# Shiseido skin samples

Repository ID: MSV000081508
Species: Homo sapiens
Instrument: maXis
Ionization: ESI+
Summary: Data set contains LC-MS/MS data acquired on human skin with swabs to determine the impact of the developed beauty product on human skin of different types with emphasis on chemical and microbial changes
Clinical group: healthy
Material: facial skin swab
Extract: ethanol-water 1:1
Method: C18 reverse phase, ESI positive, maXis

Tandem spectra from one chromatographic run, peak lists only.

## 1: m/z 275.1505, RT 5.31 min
101.060 Th, 4 / 133.101 Th, 3 / 145.022 Th, 4 / 154.058 Th, 13 / 164.059 Th, 5 / 167.061 Th, 5 / 181.036 Th, 3 / 193.036 Th, 5 / 198.082 Th, 17 / 199.169 Th, 10 / 200.167 Th, 3 / 217.039 Th, 3 / 219.049 Th, 8 / 220.058 Th, 3 / 237.062 Th, 4 / 238.065 Th, 4 / 245.032 Th, 3 / 245.072 Th, 7 / 251.077 Th, 3 / 263.083 Th, 10 / 264.097 Th, 4 / 275.149 Th, 100

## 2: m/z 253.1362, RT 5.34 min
117.995 Th, 3 / 145.017 Th, 16 / 154.056 Th, 11 / 175.023 Th, 16 / 176.069 Th, 61 / 181.038 Th, 13 / 189.037 Th, 4 / 198.931 Th, 9 / 199.167 Th, 28 / 200.926 Th, 5 / 201.041 Th, 5 / 205.925 Th, 7 / 216.962 Th, 3 / 218.938 Th, 4 / 219.060 Th, 14 / 220.087 Th, 5 / 234.950 Th, 15 / 235.956 Th, 4 / 237.065 Th, 10 / 237.216 Th, 5 / 245.070 Th, 4 / 253.138 Th, 100

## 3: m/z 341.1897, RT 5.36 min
134.073 Th, 3 / 189.078 Th, 8 / 198.083 Th, 4 / 199.168 Th, 13 / 200.171 Th, 4 / 211.084 Th, 5 / 219.050 Th, 6 / 220.104 Th, 3 / 233.070 Th, 7 / 233.105 Th, 7 / 245.065 Th, 3 / 255.121 Th, 4 / 257.220 Th, 3 / 263.083 Th, 10 / 264.123 Th, 11 / 265.120 Th, 4 / 281.089 Th, 3 / 307.104 Th, 8 / 319.176 Th, 3 / 330.388 Th, 4 / 333.130 Th, 4 / 341.192 Th, 100

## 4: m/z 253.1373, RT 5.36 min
173.083 Th, 9 / 176.071 Th, 51 / 183.133 Th, 13 / 184.937 Th, 12 / 193.038 Th, 10 / 194.904 Th, 11 / 198.927 Th, 12 / 199.165 Th, 21 / 203.915 Th, 17 / 215.145 Th, 10 / 217.936 Th, 9 / 219.052 Th, 20 / 221.073 Th, 8 / 225.879 Th, 10 / 229.967 Th, 9 / 230.924 Th, 10 / 233.068 Th, 10 / 234.005 Th, 14 / 234.955 Th, 30 / 236.992 Th, 17 / 237.062 Th, 10 / 253.140 Th, 100

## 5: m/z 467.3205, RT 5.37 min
89.060 Th, 7 / 101.060 Th, 7 / 117.092 Th, 9 / 133.085 Th, 9 / 191.117 Th, 7 / 199.169 Th, 100 / 200.174 Th, 15 / 306.109 Th, 8 / 329.889 Th, 7 / 362.878 Th, 8 / 386.895 Th, 7 / 387.133 Th, 8 / 405.869 Th, 7 / 406.368 Th, 11 / 419.472 Th, 8 / 428.844 Th, 10 / 429.849 Th, 8 / 431.820 Th, 7 / 432.263 Th, 9 / 446.846 Th, 6 / 450.810 Th, 9 / 467.320 Th, 46

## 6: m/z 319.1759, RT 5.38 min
125.034 Th, 3 / 167.068 Th, 7 / 189.042 Th, 8 / 189.077 Th, 7 / 199.167 Th, 23 / 200.171 Th, 3 / 207.055 Th, 5 / 211.091 Th, 7 / 219.051 Th, 8 / 220.096 Th, 10 / 232.934 Th, 7 / 233.071 Th, 3 / 233.102 Th, 7 / 237.064 Th, 5 / 242.109 Th, 13 / 251.084 Th, 3 / 263.080 Th, 9 / 289.103 Th, 7 / 290.967 Th, 3 / 294.126 Th, 3 / 307.111 Th, 10 / 319.177 Th, 100

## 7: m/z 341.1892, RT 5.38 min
141.054 Th, 3 / 154.056 Th, 6 / 175.033 Th, 3 / 189.052 Th, 3 / 189.078 Th, 10 / 194.914 Th, 4 / 199.168 Th, 11 / 201.179 Th, 3 / 211.092 Th, 9 / 219.050 Th, 3 / 233.106 Th, 5 / 242.252 Th, 3 / 255.111 Th, 5 / 263.083 Th, 9 / 264.069 Th, 3 / 264.117 Th, 8 / 274.876 Th, 3 / 289.106 Th, 4 / 307.103 Th, 4 / 320.189 Th, 3 / 333.125 Th, 3 / 341.187 Th, 100

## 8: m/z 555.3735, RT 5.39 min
89.062 Th, 5 / 101.060 Th, 2 / 133.088 Th, 12 / 145.085 Th, 7 / 171.104 Th, 2 / 177.118 Th, 2 / 189.110 Th, 5 / 195.121 Th, 3 / 199.169 Th, 100 / 199.213 Th, 5 / 200.171 Th, 12 / 215.125 Th, 3 / 239.210 Th, 2 / 337.093 Th, 2 / 361.260 Th, 8 / 405.280 Th, 4 / 414.995 Th, 2 / 429.368 Th, 2 / 448.362 Th, 2 / 498.657 Th, 2 / 519.299 Th, 2 / 555.379 Th, 23

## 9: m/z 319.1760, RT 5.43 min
145.049 Th, 14 / 152.060 Th, 10 / 158.074 Th, 8 / 167.066 Th, 22 / 189.044 Th, 5 / 189.078 Th, 29 / 199.172 Th, 22 / 211.083 Th, 10 / 222.112 Th, 5 / 223.903 Th, 7 / 227.860 Th, 6 / 233.062 Th, 9 / 233.099 Th, 6 / 242.114 Th, 8 / 262.870 Th, 6 / 263.072 Th, 6 / 272.916 Th, 7 / 277.096 Th, 5 / 279.222 Th, 7 / 290.900 Th, 15 / 292.921 Th, 5 / 319.173 Th, 100

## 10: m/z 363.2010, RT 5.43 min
89.062 Th, 15 / 154.930 Th, 16 / 167.064 Th, 23 / 181.068 Th, 22 / 189.075 Th, 12 / 189.093 Th, 18 / 190.952 Th, 11 / 198.060 Th, 15 / 199.165 Th, 40 / 207.058 Th, 11 / 211.105 Th, 24 / 233.103 Th, 47 / 234.103 Th, 16 / 236.115 Th, 13 / 253.073 Th, 16 / 272.890 Th, 12 / 277.103 Th, 18 / 304.863 Th, 14 / 308.105 Th, 15 / 316.865 Th, 12 / 361.253 Th, 12 / 363.201 Th, 100

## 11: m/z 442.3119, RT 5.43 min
199.167 Th, 7 / 213.039 Th, 7 / 219.911 Th, 11 / 245.067 Th, 10 / 252.858 Th, 12 / 253.188 Th, 9 / 263.075 Th, 8 / 290.897 Th, 11 / 322.303 Th, 10 / 325.272 Th, 6 / 327.113 Th, 14 / 327.880 Th, 8 / 341.153 Th, 8 / 359.166 Th, 6 / 378.838 Th, 10 / 390.855 Th, 8 / 401.188 Th, 7 / 413.198 Th, 6 / 415.858 Th, 6 / 418.212 Th, 20 / 432.496 Th, 7 / 442.310 Th, 100

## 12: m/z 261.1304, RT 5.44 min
101.061 Th, 5 / 172.973 Th, 5 / 240.912 Th, 3 / 259.158 Th, 2 / 261.128 Th, 100

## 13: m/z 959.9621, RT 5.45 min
244.863 Th, 27 / 281.891 Th, 29 / 390.809 Th, 16 / 437.198 Th, 22 / 469.742 Th, 25 / 501.799 Th, 25 / 527.065 Th, 21 / 536.337 Th, 16 / 674.998 Th, 17 / 718.527 Th, 19 / 793.614 Th, 18 / 813.967 Th, 18 / 844.892 Th, 21 / 847.040 Th, 22 / 858.625 Th, 24 / 870.821 Th, 23 / 884.967 Th, 18 / 895.524 Th, 22 / 900.527 Th, 24 / 910.820 Th, 17 / 919.553 Th, 28 / 959.952 Th, 100

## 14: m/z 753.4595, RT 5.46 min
150.015 Th, 4 / 299.930 Th, 2 / 300.903 Th, 2 / 333.812 Th, 2 / 409.177 Th, 2 / 412.850 Th, 2 / 419.086 Th, 2 / 434.277 Th, 3 / 472.944 Th, 2 / 495.263 Th, 3 / 540.430 Th, 4 / 572.672 Th, 2 / 581.859 Th, 2 / 689.051 Th, 2 / 692.926 Th, 2 / 697.226 Th, 3 / 706.970 Th, 2 / 709.422 Th, 2 / 710.684 Th, 3 / 711.966 Th, 5 / 735.059 Th, 3 / 753.461 Th, 100

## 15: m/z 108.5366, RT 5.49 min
98.512 Th, 100 / 98.541 Th, 6 / 99.534 Th, 22 / 105.537 Th, 19

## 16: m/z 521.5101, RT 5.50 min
238.952 Th, 19 / 334.814 Th, 17 / 337.269 Th, 17 / 391.830 Th, 16 / 420.014 Th, 17 / 424.166 Th, 20 / 432.471 Th, 16 / 442.286 Th, 30 / 442.494 Th, 16 / 451.952 Th, 19 / 453.947 Th, 18 / 463.307 Th, 22 / 480.471 Th, 21 / 482.917 Th, 18 / 498.491 Th, 43 / 498.676 Th, 15 / 498.994 Th, 29 / 503.553 Th, 16 / 506.159 Th, 15 / 507.496 Th, 100 / 507.985 Th, 27 / 509.903 Th, 17

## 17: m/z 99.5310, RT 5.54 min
79.021 Th, 67 / 88.024 Th, 90 / 97.007 Th, 32 / 97.029 Th, 100

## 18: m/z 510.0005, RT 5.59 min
89.062 Th, 12 / 229.924 Th, 18 / 234.972 Th, 12 / 297.933 Th, 19 / 312.921 Th, 13 / 357.882 Th, 14 / 417.253 Th, 12 / 418.838 Th, 15 / 433.935 Th, 15 / 440.365 Th, 13 / 451.957 Th, 13 / 453.944 Th, 15 / 482.779 Th, 13 / 490.845 Th, 13 / 498.492 Th, 82 / 498.879 Th, 14 / 499.007 Th, 15 / 499.311 Th, 15 / 500.979 Th, 13 / 504.407 Th, 15 / 507.498 Th, 100 / 508.003 Th, 33

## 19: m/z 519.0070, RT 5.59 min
133.084 Th, 20 / 184.074 Th, 75 / 229.932 Th, 25 / 284.991 Th, 19 / 294.829 Th, 29 / 306.159 Th, 19 / 321.932 Th, 33 / 322.983 Th, 18 / 324.877 Th, 27 / 343.828 Th, 19 / 400.252 Th, 25 / 450.823 Th, 29 / 471.307 Th, 27 / 498.489 Th, 100 / 498.999 Th, 27 / 499.375 Th, 24 / 507.502 Th, 73 / 510.004 Th, 35 / 516.404 Th, 22 / 516.504 Th, 33 / 516.613 Th, 17 / 517.490 Th, 20

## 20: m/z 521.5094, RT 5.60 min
95.013 Th, 16 / 184.074 Th, 82 / 303.149 Th, 17 / 332.370 Th, 22 / 382.805 Th, 18 / 384.764 Th, 17 / 388.980 Th, 18 / 390.822 Th, 15 / 403.948 Th, 16 / 413.941 Th, 18 / 431.156 Th, 17 / 435.865 Th, 16 / 454.938 Th, 16 / 498.503 Th, 62 / 498.541 Th, 17 / 498.995 Th, 31 / 507.490 Th, 100 / 507.992 Th, 17 / 510.018 Th, 24 / 511.022 Th, 19 / 516.507 Th, 18 / 519.287 Th, 18

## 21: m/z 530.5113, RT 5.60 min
150.968 Th, 17 / 253.903 Th, 25 / 262.128 Th, 19 / 271.922 Th, 20 / 275.056 Th, 19 / 280.927 Th, 17 / 366.810 Th, 16 / 368.001 Th, 28 / 373.217 Th, 16 / 378.184 Th, 18 / 433.156 Th, 28 / 451.490 Th, 17 / 454.931 Th, 16 / 471.960 Th, 19 / 483.217 Th, 19 / 507.198 Th, 24 / 507.495 Th, 100 / 508.009 Th, 24 / 511.349 Th, 17 / 513.269 Th, 17 / 516.491 Th, 21 / 528.310 Th, 31

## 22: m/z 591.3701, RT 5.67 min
189.116 Th, 8 / 199.164 Th, 4 / 312.817 Th, 6 / 333.149 Th, 5 / 344.823 Th, 6 / 369.926 Th, 5 / 375.886 Th, 5 / 406.770 Th, 7 / 426.965 Th, 4 / 456.314 Th, 7 / 456.827 Th, 6 / 458.312 Th, 7 / 478.813 Th, 6 / 485.439 Th, 10 / 504.149 Th, 6 / 524.404 Th, 5 / 537.479 Th, 5 / 542.794 Th, 7 / 549.448 Th, 5 / 583.294 Th, 6 / 589.349 Th, 18 / 591.371 Th, 100

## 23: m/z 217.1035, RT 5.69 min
121.066 Th, 6 / 157.069 Th, 6 / 174.974 Th, 18 / 217.102 Th, 100

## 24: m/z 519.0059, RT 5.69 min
157.082 Th, 12 / 184.072 Th, 17 / 189.101 Th, 13 / 238.978 Th, 13 / 321.922 Th, 14 / 334.706 Th, 11 / 395.476 Th, 15 / 399.171 Th, 12 / 404.495 Th, 11 / 437.258 Th, 11 / 442.482 Th, 23 / 451.499 Th, 16 / 462.484 Th, 12 / 469.843 Th, 16 / 472.994 Th, 11 / 489.512 Th, 13 / 490.480 Th, 13 / 498.492 Th, 28 / 507.261 Th, 12 / 507.494 Th, 100 / 516.998 Th, 30 / 517.443 Th, 11

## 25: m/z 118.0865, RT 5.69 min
100.027 Th, 16 / 118.087 Th, 100

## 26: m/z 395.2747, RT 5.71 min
95.085 Th, 5 / 167.077 Th, 8 / 175.955 Th, 2 / 297.213 Th, 5 / 304.888 Th, 4 / 312.304 Th, 2 / 359.103 Th, 8 / 359.824 Th, 3 / 361.267 Th, 4 / 370.291 Th, 2 / 392.299 Th, 2 / 393.200 Th, 13 / 393.277 Th, 7 / 395.280 Th, 100

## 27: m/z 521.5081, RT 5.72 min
103.078 Th, 20 / 159.980 Th, 20 / 203.916 Th, 13 / 229.919 Th, 11 / 312.177 Th, 11 / 319.691 Th, 16 / 329.137 Th, 14 / 340.933 Th, 20 / 350.903 Th, 30 / 388.908 Th, 11 / 424.513 Th, 11 / 433.931 Th, 15 / 441.257 Th, 13 / 442.491 Th, 14 / 453.952 Th, 15 / 498.498 Th, 100 / 507.496 Th, 30 / 507.996 Th, 27 / 508.023 Th, 17 / 508.500 Th, 20 / 516.508 Th, 18 / 519.516 Th, 14

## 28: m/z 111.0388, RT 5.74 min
87.005 Th, 68 / 88.024 Th, 100 / 111.040 Th, 66

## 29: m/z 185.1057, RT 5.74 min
109.991 Th, 100 / 123.114 Th, 63 / 146.010 Th, 44 / 162.004 Th, 84 / 177.117 Th, 70 / 179.976 Th, 40 / 182.045 Th, 75

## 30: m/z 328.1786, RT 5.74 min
193.032 Th, 9 / 225.149 Th, 9 / 241.138 Th, 12 / 267.182 Th, 13 / 269.156 Th, 12 / 274.891 Th, 11 / 277.162 Th, 13 / 278.170 Th, 9 / 284.185 Th, 30 / 285.189 Th, 25 / 291.158 Th, 11 / 302.198 Th, 66 / 302.705 Th, 8 / 303.184 Th, 12 / 310.165 Th, 25 / 311.137 Th, 10 / 318.396 Th, 12 / 319.179 Th, 11 / 319.348 Th, 10 / 320.211 Th, 26 / 328.176 Th, 100

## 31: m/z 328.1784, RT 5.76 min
183.172 Th, 25 / 192.184 Th, 5 / 196.108 Th, 16 / 259.168 Th, 15 / 264.242 Th, 26 / 268.264 Th, 25 / 279.190 Th, 16 / 283.276 Th, 15 / 286.170 Th, 22 / 291.891 Th, 21 / 302.201 Th, 39 / 302.366 Th, 23 / 310.172 Th, 22 / 318.709 Th, 24 / 326.288 Th, 18 / 328.178 Th, 100

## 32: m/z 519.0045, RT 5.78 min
95.010 Th, 20 / 193.081 Th, 24 / 308.294 Th, 16 / 321.947 Th, 19 / 371.038 Th, 23 / 377.895 Th, 21 / 386.983 Th, 17 / 395.983 Th, 22 / 398.985 Th, 19 / 404.492 Th, 23 / 441.923 Th, 22 / 451.483 Th, 21 / 453.927 Th, 17 / 470.849 Th, 28 / 472.787 Th, 19 / 485.301 Th, 23 / 498.491 Th, 36 / 498.584 Th, 17 / 498.994 Th, 32 / 507.493 Th, 100 / 507.997 Th, 52 / 516.513 Th, 38

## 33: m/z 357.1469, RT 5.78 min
91.058 Th, 15 / 111.035 Th, 4 / 181.106 Th, 13 / 225.112 Th, 15 / 229.147 Th, 19 / 238.855 Th, 16 / 267.070 Th, 19 / 298.062 Th, 13 / 310.349 Th, 5 / 312.010 Th, 14 / 312.869 Th, 17 / 322.795 Th, 4 / 329.202 Th, 22 / 329.881 Th, 15 / 339.393 Th, 18 / 339.882 Th, 18 / 340.880 Th, 16 / 341.255 Th, 22 / 355.268 Th, 8 / 355.297 Th, 25 / 357.143 Th, 100

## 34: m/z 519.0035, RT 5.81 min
103.074 Th, 24 / 117.087 Th, 26 / 133.084 Th, 31 / 198.078 Th, 39 / 228.912 Th, 28 / 233.071 Th, 23 / 300.852 Th, 22 / 332.988 Th, 47 / 360.192 Th, 25 / 373.801 Th, 26 / 386.249 Th, 28 / 405.166 Th, 37 / 432.308 Th, 42 / 442.482 Th, 26 / 479.137 Th, 35 / 498.498 Th, 62 / 502.883 Th, 35 / 507.497 Th, 100 / 508.530 Th, 38 / 510.490 Th, 32 / 516.216 Th, 25 / 517.328 Th, 46

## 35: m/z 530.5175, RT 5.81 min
117.090 Th, 52 / 149.129 Th, 58 / 219.168 Th, 51 / 296.298 Th, 59 / 389.257 Th, 54 / 393.319 Th, 62 / 394.671 Th, 59 / 395.476 Th, 46 / 398.841 Th, 58 / 408.257 Th, 50 / 410.112 Th, 77 / 418.762 Th, 52 / 449.821 Th, 79 / 480.995 Th, 83 / 498.478 Th, 59 / 506.830 Th, 77 / 507.486 Th, 59 / 507.997 Th, 100 / 510.028 Th, 68 / 513.010 Th, 63 / 528.347 Th, 46 / 528.493 Th, 63

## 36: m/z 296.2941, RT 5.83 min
95.084 Th, 7 / 123.112 Th, 6 / 155.010 Th, 10 / 175.093 Th, 8 / 193.157 Th, 8 / 254.289 Th, 8 / 277.190 Th, 10 / 279.137 Th, 8 / 279.185 Th, 4 / 296.296 Th, 100

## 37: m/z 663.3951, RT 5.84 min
129.050 Th, 9 / 233.114 Th, 7 / 281.906 Th, 8 / 287.183 Th, 8 / 321.204 Th, 8 / 335.124 Th, 7 / 335.916 Th, 15 / 372.228 Th, 6 / 480.390 Th, 8 / 486.804 Th, 7 / 487.096 Th, 6 / 543.390 Th, 10 / 572.080 Th, 11 / 576.176 Th, 6 / 600.378 Th, 7 / 603.365 Th, 9 / 616.587 Th, 8 / 619.725 Th, 7 / 652.469 Th, 10 / 658.420 Th, 9 / 660.172 Th, 6 / 663.392 Th, 100

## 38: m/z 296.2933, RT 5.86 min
95.083 Th, 22 / 161.065 Th, 26 / 210.147 Th, 17 / 213.096 Th, 15 / 296.298 Th, 100

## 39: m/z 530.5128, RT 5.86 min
147.078 Th, 29 / 158.073 Th, 26 / 187.943 Th, 28 / 229.917 Th, 18 / 247.926 Th, 18 / 291.121 Th, 24 / 306.971 Th, 24 / 331.353 Th, 33 / 391.326 Th, 26 / 410.479 Th, 33 / 426.911 Th, 20 / 428.841 Th, 24 / 441.155 Th, 22 / 451.953 Th, 25 / 474.800 Th, 20 / 490.729 Th, 17 / 507.504 Th, 100 / 507.992 Th, 32 / 510.142 Th, 26 / 520.228 Th, 18 / 520.514 Th, 23 / 520.629 Th, 41

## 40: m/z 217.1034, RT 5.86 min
164.973 Th, 11 / 176.129 Th, 9 / 187.073 Th, 12 / 190.006 Th, 10 / 198.013 Th, 14 / 217.102 Th, 100

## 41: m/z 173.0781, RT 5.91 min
113.967 Th, 18 / 130.039 Th, 21 / 138.965 Th, 20 / 173.075 Th, 100

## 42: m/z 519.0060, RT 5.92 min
89.059 Th, 6 / 117.088 Th, 9 / 200.125 Th, 9 / 204.085 Th, 7 / 229.109 Th, 7 / 241.011 Th, 6 / 296.289 Th, 6 / 339.937 Th, 6 / 433.941 Th, 7 / 465.834 Th, 6 / 486.518 Th, 8 / 488.976 Th, 6 / 497.062 Th, 6 / 498.484 Th, 23 / 499.490 Th, 7 / 507.500 Th, 60 / 507.997 Th, 11 / 508.498 Th, 11 / 508.531 Th, 7 / 510.000 Th, 10 / 516.488 Th, 8 / 517.329 Th, 100

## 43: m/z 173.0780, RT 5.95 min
118.001 Th, 30 / 155.057 Th, 21 / 173.082 Th, 100

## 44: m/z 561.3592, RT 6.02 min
191.100 Th, 10 / 224.147 Th, 7 / 239.154 Th, 6 / 281.196 Th, 8 / 317.159 Th, 9 / 323.304 Th, 9 / 331.925 Th, 9 / 335.181 Th, 7 / 345.318 Th, 9 / 400.266 Th, 8 / 439.505 Th, 12 / 447.862 Th, 9 / 450.307 Th, 8 / 480.965 Th, 10 / 484.132 Th, 8 / 515.036 Th, 9 / 523.952 Th, 13 / 524.780 Th, 10 / 537.487 Th, 7 / 537.953 Th, 7 / 543.518 Th, 11 / 561.365 Th, 100

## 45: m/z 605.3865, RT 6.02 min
89.062 Th, 10 / 165.128 Th, 7 / 240.196 Th, 10 / 258.166 Th, 6 / 327.178 Th, 8 / 411.168 Th, 7 / 420.832 Th, 6 / 429.841 Th, 9 / 430.967 Th, 11 / 431.273 Th, 6 / 458.816 Th, 9 / 479.810 Th, 7 / 486.249 Th, 27 / 521.272 Th, 9 / 531.771 Th, 7 / 534.859 Th, 6 / 545.543 Th, 6 / 550.857 Th, 10 / 582.286 Th, 9 / 591.138 Th, 11 / 603.403 Th, 10 / 605.389 Th, 100

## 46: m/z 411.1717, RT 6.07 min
176.883 Th, 14 / 203.090 Th, 10 / 223.130 Th, 20 / 226.165 Th, 9 / 243.162 Th, 12 / 251.155 Th, 11 / 259.159 Th, 13 / 261.164 Th, 29 / 262.177 Th, 12 / 263.241 Th, 10 / 287.189 Th, 15 / 331.212 Th, 44 / 332.228 Th, 22 / 349.225 Th, 45 / 350.223 Th, 10 / 353.186 Th, 9 / 385.856 Th, 13 / 393.164 Th, 56 / 394.157 Th, 9 / 402.159 Th, 9 / 409.337 Th, 14 / 411.169 Th, 100

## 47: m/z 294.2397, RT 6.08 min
109.100 Th, 11 / 113.094 Th, 11 / 121.037 Th, 18 / 154.132 Th, 16 / 174.117 Th, 3 / 234.089 Th, 8 / 251.910 Th, 18 / 262.915 Th, 15 / 264.928 Th, 16 / 272.175 Th, 9 / 277.223 Th, 19 / 294.237 Th, 100

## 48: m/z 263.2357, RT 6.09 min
95.081 Th, 9 / 109.097 Th, 8 / 119.090 Th, 3 / 152.100 Th, 7 / 158.007 Th, 8 / 161.127 Th, 7 / 163.162 Th, 3 / 165.793 Th, 2 / 177.165 Th, 8 / 179.178 Th, 12 / 190.170 Th, 7 / 204.074 Th, 10 / 233.193 Th, 5 / 235.836 Th, 2 / 242.084 Th, 7 / 245.225 Th, 7 / 260.787 Th, 4 / 263.237 Th, 100

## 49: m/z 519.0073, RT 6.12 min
95.014 Th, 16 / 121.095 Th, 14 / 234.910 Th, 14 / 247.928 Th, 18 / 255.082 Th, 16 / 289.109 Th, 17 / 308.912 Th, 20 / 319.203 Th, 14 / 339.293 Th, 20 / 355.997 Th, 25 / 371.160 Th, 14 / 395.484 Th, 14 / 414.344 Th, 16 / 451.987 Th, 16 / 458.395 Th, 16 / 498.499 Th, 30 / 503.931 Th, 15 / 507.502 Th, 100 / 508.008 Th, 19 / 516.403 Th, 61 / 517.382 Th, 16 / 517.411 Th, 22

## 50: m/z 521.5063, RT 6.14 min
95.082 Th, 32 / 233.071 Th, 29 / 273.004 Th, 22 / 295.224 Th, 34 / 327.998 Th, 24 / 343.361 Th, 31 / 346.307 Th, 41 / 368.983 Th, 41 / 378.843 Th, 23 / 387.476 Th, 25 / 390.345 Th, 35 / 414.269 Th, 24 / 421.232 Th, 23 / 453.942 Th, 36 / 498.496 Th, 63 / 498.556 Th, 22 / 502.935 Th, 23 / 507.503 Th, 100 / 507.998 Th, 26 / 508.120 Th, 22 / 516.492 Th, 24 / 518.417 Th, 26

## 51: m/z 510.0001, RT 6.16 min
95.012 Th, 21 / 134.090 Th, 21 / 227.930 Th, 27 / 236.965 Th, 28 / 259.927 Th, 22 / 263.150 Th, 23 / 275.912 Th, 19 / 297.297 Th, 21 / 312.968 Th, 22 / 325.048 Th, 23 / 331.216 Th, 20 / 333.153 Th, 19 / 378.001 Th, 27 / 397.893 Th, 18 / 416.789 Th, 16 / 442.990 Th, 18 / 454.954 Th, 22 / 456.783 Th, 17 / 460.204 Th, 21 / 498.490 Th, 72 / 507.496 Th, 100 / 507.998 Th, 29

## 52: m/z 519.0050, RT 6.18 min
95.007 Th, 13 / 135.076 Th, 15 / 153.054 Th, 16 / 210.992 Th, 14 / 229.919 Th, 11 / 237.061 Th, 15 / 279.828 Th, 15 / 287.132 Th, 14 / 289.169 Th, 14 / 291.082 Th, 15 / 319.935 Th, 13 / 331.866 Th, 14 / 363.845 Th, 14 / 447.298 Th, 10 / 482.652 Th, 14 / 498.494 Th, 55 / 507.496 Th, 100 / 507.655 Th, 16 / 508.004 Th, 20 / 508.495 Th, 17 / 516.399 Th, 11 / 516.510 Th, 24

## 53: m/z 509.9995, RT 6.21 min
155.007 Th, 26 / 161.111 Th, 22 / 236.953 Th, 34 / 250.914 Th, 37 / 329.985 Th, 20 / 333.160 Th, 34 / 339.189 Th, 19 / 400.306 Th, 24 / 407.196 Th, 24 / 423.124 Th, 18 / 434.334 Th, 21 / 451.495 Th, 23 / 480.487 Th, 30 / 488.849 Th, 23 / 499.016 Th, 28 / 500.991 Th, 30 / 506.509 Th, 34 / 507.395 Th, 24 / 507.503 Th, 100 / 507.541 Th, 30 / 507.995 Th, 21 / 508.369 Th, 22

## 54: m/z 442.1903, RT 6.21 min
113.139 Th, 17 / 195.119 Th, 47 / 222.978 Th, 14 / 264.006 Th, 13 / 298.268 Th, 14 / 337.034 Th, 12 / 337.061 Th, 12 / 363.310 Th, 100 / 364.318 Th, 29 / 372.158 Th, 16 / 383.158 Th, 15 / 394.845 Th, 20 / 401.168 Th, 21 / 402.226 Th, 13 / 406.247 Th, 13 / 407.314 Th, 13 / 419.176 Th, 52 / 420.184 Th, 15 / 423.185 Th, 14 / 425.267 Th, 13 / 437.185 Th, 52 / 439.175 Th, 12

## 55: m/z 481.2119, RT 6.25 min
223.138 Th, 5 / 225.154 Th, 4 / 239.124 Th, 5 / 241.146 Th, 9 / 243.163 Th, 8 / 269.180 Th, 5 / 287.190 Th, 7 / 313.201 Th, 4 / 331.214 Th, 12 / 348.006 Th, 6 / 360.395 Th, 5 / 375.241 Th, 8 / 376.242 Th, 4 / 386.345 Th, 5 / 386.894 Th, 4 / 393.240 Th, 4 / 401.252 Th, 19 / 401.395 Th, 4 / 418.252 Th, 4 / 419.264 Th, 25 / 426.836 Th, 4 / 481.211 Th, 100

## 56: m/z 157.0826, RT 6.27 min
95.094 Th, 9 / 106.960 Th, 12 / 140.947 Th, 4 / 157.083 Th, 100

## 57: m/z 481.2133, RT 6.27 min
113.130 Th, 5 / 203.035 Th, 4 / 210.075 Th, 4 / 225.145 Th, 5 / 243.155 Th, 6 / 261.172 Th, 6 / 287.185 Th, 11 / 304.001 Th, 4 / 324.200 Th, 5 / 357.225 Th, 7 / 375.250 Th, 10 / 376.249 Th, 6 / 401.251 Th, 10 / 402.267 Th, 5 / 419.269 Th, 14 / 419.483 Th, 4 / 437.287 Th, 6 / 442.130 Th, 5 / 458.729 Th, 5 / 472.077 Th, 5 / 476.362 Th, 4 / 481.213 Th, 100

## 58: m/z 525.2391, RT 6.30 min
189.039 Th, 6 / 225.152 Th, 13 / 227.200 Th, 18 / 233.069 Th, 4 / 241.149 Th, 5 / 243.163 Th, 13 / 251.082 Th, 8 / 269.174 Th, 5 / 279.186 Th, 5 / 287.184 Th, 4 / 290.874 Th, 4 / 342.360 Th, 6 / 401.252 Th, 13 / 420.275 Th, 5 / 445.279 Th, 29 / 446.282 Th, 7 / 466.329 Th, 6 / 498.493 Th, 7 / 499.078 Th, 5 / 507.274 Th, 5 / 509.383 Th, 9 / 525.239 Th, 100

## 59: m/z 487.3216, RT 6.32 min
89.058 Th, 2 / 171.137 Th, 2 / 177.099 Th, 2 / 231.153 Th, 2 / 239.151 Th, 6 / 283.897 Th, 2 / 303.271 Th, 2 / 310.907 Th, 5 / 330.884 Th, 2 / 395.026 Th, 2 / 401.356 Th, 2 / 407.336 Th, 17 / 409.360 Th, 2 / 440.518 Th, 2 / 461.544 Th, 2 / 463.940 Th, 3 / 469.304 Th, 2 / 471.949 Th, 2 / 472.356 Th, 2 / 473.039 Th, 3 / 485.350 Th, 2 / 487.323 Th, 100

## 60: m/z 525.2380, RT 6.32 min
225.151 Th, 6 / 227.200 Th, 33 / 228.201 Th, 5 / 243.162 Th, 15 / 244.167 Th, 4 / 258.171 Th, 7 / 287.190 Th, 7 / 313.205 Th, 5 / 325.830 Th, 6 / 375.251 Th, 6 / 401.252 Th, 8 / 412.814 Th, 4 / 445.282 Th, 31 / 446.300 Th, 6 / 464.309 Th, 5 / 480.841 Th, 6 / 480.986 Th, 6 / 500.504 Th, 5 / 508.490 Th, 5 / 509.345 Th, 4 / 509.363 Th, 5 / 525.242 Th, 100
